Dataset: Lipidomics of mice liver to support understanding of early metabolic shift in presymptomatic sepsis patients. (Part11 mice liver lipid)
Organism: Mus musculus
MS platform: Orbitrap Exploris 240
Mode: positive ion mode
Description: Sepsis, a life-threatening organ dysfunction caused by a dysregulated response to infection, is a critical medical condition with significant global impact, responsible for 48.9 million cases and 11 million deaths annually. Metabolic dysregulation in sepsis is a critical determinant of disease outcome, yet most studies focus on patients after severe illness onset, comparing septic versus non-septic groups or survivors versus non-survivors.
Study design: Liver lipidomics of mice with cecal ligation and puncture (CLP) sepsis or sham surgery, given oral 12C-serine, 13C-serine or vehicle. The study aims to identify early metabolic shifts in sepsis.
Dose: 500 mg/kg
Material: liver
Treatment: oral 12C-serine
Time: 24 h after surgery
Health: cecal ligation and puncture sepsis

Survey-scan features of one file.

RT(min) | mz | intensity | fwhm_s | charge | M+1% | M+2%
14.93 | 1309.217 | 4.4e5 | 5 | 1 | 103 | 88
14.93 | 757.649 | 3.7e5 | 8 | - | - | -
14.93 | 1308.215 | 3.2e5 | 4 | - | - | -
14.93 | 1366.279 | 2.0e5 | 4 | 1 | 83 | 48
14.95 | 760.676 | 3.8e5 | 5 | - | - | -
14.97 | 812.653 | 7.5e5 | 4 | 1 | 65 | -
14.97 | 833.583 | 5.3e5 | 4 | - | - | -
14.97 | 818.614 | 3.6e5 | 4 | - | - | -
14.97 | 710.629 | 2.1e5 | 4 | 1 | 42 | -
14.97 | 1399.268 | 1.6e5 | 17 | - | - | -
14.97 | 1401.265 | 1.5e5 | 14 | - | - | -
14.98 | 1219.366 | 4.7e5 | 4 | 1 | 100 | 68
14.98 | 1218.367 | 3.6e5 | 3 | - | - | -
14.99 | 1464.990 | 2.7e5 | 5 | 1 | 76 | 47
14.99 | 838.692 | 2.1e5 | 19 | 1 | 70 | -
14.99 | 741.600 | 1.8e5 | 5 | - | - | -
15.00 | 736.644 | 2.6e5 | 5 | 1 | 55 | -
15.00 | 792.707 | 1.3e5 | 5 | 1 | 43 | -
15.01 | 927.703 | 1.7e5 | 7 | - | - | -
15.02 | 762.660 | 2.8e5 | 7 | 1 | 45 | -
15.02 | 906.775 | 2.7e5 | 7 | 1 | 59 | -
15.02 | 937.746 | 1.7e5 | 7 | 1 | 55 | -
15.03 | 1082.383 | 2.5e5 | 3 | 1 | 101 | 96
15.03 | 911.730 | 2.4e5 | 7 | 1 | 54 | -
15.03 | 932.791 | 2.3e5 | 7 | 1 | 60 | -
15.03 | 767.616 | 1.4e5 | 7 | 1 | 58 | -
15.04 | 664.661 | 2.4e5 | 3 | 1 | 50 | -
15.04 | 1400.266 | 1.8e5 | 18 | - | - | -
15.04 | 686.644 | 1.7e5 | 4 | 1 | 52 | -
15.06 | 652.660 | 2.2e5 | 5 | 1 | 51 | -
15.07 | 1392.473 | 3.6e5 | 4 | 1 | 137 | -
15.07 | 1378.441 | 1.4e5 | 4 | 1 | 83 | 81
15.07 | 805.235 | 1.3e5 | 3 | - | - | -
15.07 | 811.605 | 1.3e5 | 15 | - | - | -
15.08 | 795.629 | 1.2e6 | 4 | 1 | 66 | 23
15.08 | 839.669 | 2.1e5 | 5 | - | - | -
15.08 | 859.621 | 1.7e5 | 5 | - | - | -
15.09 | 793.631 | 2.9e5 | 9 | - | - | -
15.09 | 853.681 | 2.5e5 | 5 | - | - | -
15.09 | 809.604 | 2.1e5 | 9 | - | - | -
15.10 | 921.312 | 1.6e5 | 4 | 1 | 66 | -
15.10 | 920.311 | 1.3e5 | 5 | - | - | -
15.12 | 1414.976 | 3.3e5 | 6 | 1 | 90 | 48
15.12 | 794.635 | 1.5e5 | 9 | - | - | -
15.13 | 269.226 | 9.6e5 | 5 | 1 | 22 | -
15.13 | 552.490 | 2.7e5 | 4 | 1 | 46 | -
15.13 | 885.638 | 1.9e5 | 9 | - | - | -
15.14 | 1491.013 | 2.0e5 | 6 | 1 | 77 | -
15.14 | 870.666 | 1.3e5 | 12 | - | - | -
15.17 | 1445.945 | 7.3e5 | 5 | 1 | 85 | 44
15.17 | 819.647 | 5.3e5 | 9 | 1 | 65 | 23
15.17 | 1054.297 | 3.5e5 | 4 | 1 | 96 | 109
15.17 | 836.625 | 2.7e5 | 8 | 1 | 61 | -
15.17 | 1490.911 | 1.3e5 | 5 | - | - | -
15.18 | 757.649 | 7.4e5 | 7 | - | - | -
15.18 | 1423.964 | 4.4e5 | 5 | 1 | 96 | 45
15.18 | 869.662 | 2.2e5 | 9 | - | - | -
15.18 | 991.273 | 1.4e5 | 3 | - | - | -
15.19 | 830.723 | 2.1e5 | 5 | 1 | 67 | -
15.19 | 890.779 | 1.6e5 | 9 | - | - | -
15.19 | 944.827 | 1.5e5 | 7 | 1 | 49 | -
15.19 | 818.722 | 1.5e5 | 6 | 1 | 72 | -
15.19 | 855.718 | 1.5e5 | 4 | - | - | -
15.19 | 236.168 | 1.4e5 | 6 | - | - | -
15.19 | 886.641 | 1.3e5 | 7 | - | - | -
15.20 | 788.677 | 9.9e5 | 12 | 1 | 55 | 21
15.20 | 870.754 | 8.8e5 | 6 | 1 | 60 | 19
15.20 | 856.739 | 6.4e5 | 5 | 1 | 51 | 23
15.20 | 864.708 | 5.5e5 | 7 | 1 | 63 | -
15.20 | 835.621 | 4.6e5 | 9 | - | - | -
15.20 | 844.738 | 3.9e5 | 8 | 1 | 47 | -
15.20 | 920.771 | 3.0e5 | 5 | 1 | 60 | -
15.20 | 906.754 | 2.4e5 | 5 | 1 | 60 | -
15.20 | 932.770 | 2.1e5 | 7 | 1 | 65 | -
15.20 | 881.735 | 1.6e5 | 4 | - | - | -
15.20 | 918.811 | 1.5e5 | 7 | 1 | 48 | -
15.20 | 459.362 | 1.4e5 | 7 | - | - | -
15.20 | 696.686 | 1.4e5 | 14 | - | - | -
15.20 | 614.572 | 1.4e5 | 11 | - | - | -
15.20 | 743.633 | 1.4e5 | 6 | - | - | -
15.21 | 745.657 | 1.4e6 | 8 | - | - | -
15.21 | 842.720 | 8.1e5 | 5 | 1 | 49 | -
15.21 | 1493.936 | 6.5e5 | 4 | 1 | 84 | 40
15.21 | 371.240 | 6.5e5 | 27 | 1 | 26 | -
15.21 | 599.503 | 5.6e5 | 4 | 1 | 46 | -
15.21 | 890.723 | 5.4e5 | 9 | 1 | 63 | -
15.21 | 936.823 | 3.8e5 | 6 | 1 | 69 | 26
15.21 | 670.635 | 3.6e5 | 4 | 1 | 36 | -
15.21 | 675.590 | 3.1e5 | 4 | 1 | 50 | -
15.21 | 1487.930 | 3.0e5 | 4 | 1 | 114 | 74
15.21 | 992.884 | 2.8e5 | 5 | 1 | 78 | -
15.21 | 1292.385 | 2.5e5 | 4 | 1 | 104 | -
15.21 | 331.248 | 2.1e5 | 12 | - | - | -
15.21 | 964.852 | 1.9e5 | 7 | 1 | 88 | -
15.21 | 740.676 | 1.6e5 | 7 | 1 | 75 | -
15.21 | 940.739 | 1.6e5 | 9 | - | - | -
15.21 | 691.564 | 1.5e5 | 3 | - | - | -
15.21 | 569.419 | 1.5e5 | 4 | - | - | -
15.21 | 473.377 | 1.5e5 | 11 | - | - | -
15.22 | 896.770 | 7.1e5 | 8 | 1 | 52 | -
